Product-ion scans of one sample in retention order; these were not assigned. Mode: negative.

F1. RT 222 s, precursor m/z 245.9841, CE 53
190.8174 (12), 187.1237 (13), 177.8902 (14), 91.9896 (47), 91.0593 (11), 75.0517 (12), 61.9883 (100)

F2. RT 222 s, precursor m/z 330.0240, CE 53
194.7873 (33), 129.9176 (32), 91.9913 (100), 68.9958 (96)

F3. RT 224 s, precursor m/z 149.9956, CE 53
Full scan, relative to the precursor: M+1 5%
149.9957 (100), 106.0060 (54), 102.0692 (27), 91.9892 (90), 64.9820 (25)

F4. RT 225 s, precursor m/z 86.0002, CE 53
86.0001 (100), 82.6128 (6), 77.5874 (6), 63.8943 (5), 60.1115 (6), 59.0697 (6), 57.6224 (6), 56.3574 (5)

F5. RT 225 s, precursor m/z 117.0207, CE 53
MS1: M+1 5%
117.0212 (22), 73.0297 (100), 70.0204 (5), 63.0524 (5), 58.0435 (4)

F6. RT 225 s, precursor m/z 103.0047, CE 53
99.9553 (18), 91.9914 (84), 71.8152 (15), 64.6970 (15), 60.3755 (14), 59.0138 (100), 51.0926 (15)

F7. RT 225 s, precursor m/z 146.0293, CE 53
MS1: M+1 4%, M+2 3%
127.7458 (16), 105.3442 (21), 91.9922 (100), 76.9426 (18), 73.3346 (15), 59.8797 (15), 58.2095 (17)

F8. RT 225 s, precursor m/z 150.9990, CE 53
111.7973 (85), 109.5168 (89), 98.7654 (90), 95.8986 (89), 86.0755 (86), 80.4191 (100), 67.4500 (74), 59.8798 (64), 56.1968 (66), 55.4569 (65), 52.4885 (78)

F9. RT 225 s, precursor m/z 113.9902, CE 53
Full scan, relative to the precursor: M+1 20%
108.5086 (42), 82.6826 (34), 79.2554 (42), 77.9349 (38), 69.9994 (67), 68.9959 (100), 51.1472 (31)

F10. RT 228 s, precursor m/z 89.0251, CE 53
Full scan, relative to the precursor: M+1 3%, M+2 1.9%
89.0251 (100), 71.0140 (3), 69.2203 (1), 67.9411 (2)

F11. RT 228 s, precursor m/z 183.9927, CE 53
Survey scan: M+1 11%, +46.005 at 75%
166.8958 (4), 113.9903 (21), 112.9869 (10), 100.0410 (3), 91.9914 (8), 69.9992 (49), 68.9958 (100)

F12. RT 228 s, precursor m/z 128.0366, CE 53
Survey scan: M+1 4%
128.0368 (100), 109.9676 (21), 91.9899 (39), 85.1470 (20), 80.4014 (22), 63.8469 (22), 58.6643 (17)

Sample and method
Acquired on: Thermo Q Exactive Orbitrap
Run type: pooled QC
Sample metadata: chromatography: HILIC; Merck SeQuant ZIC-HILIC (150 x 2.1 mm, 5 µm); treatment group: Quality Control; sample source: Quality Control; material: Duodenum
Dataset: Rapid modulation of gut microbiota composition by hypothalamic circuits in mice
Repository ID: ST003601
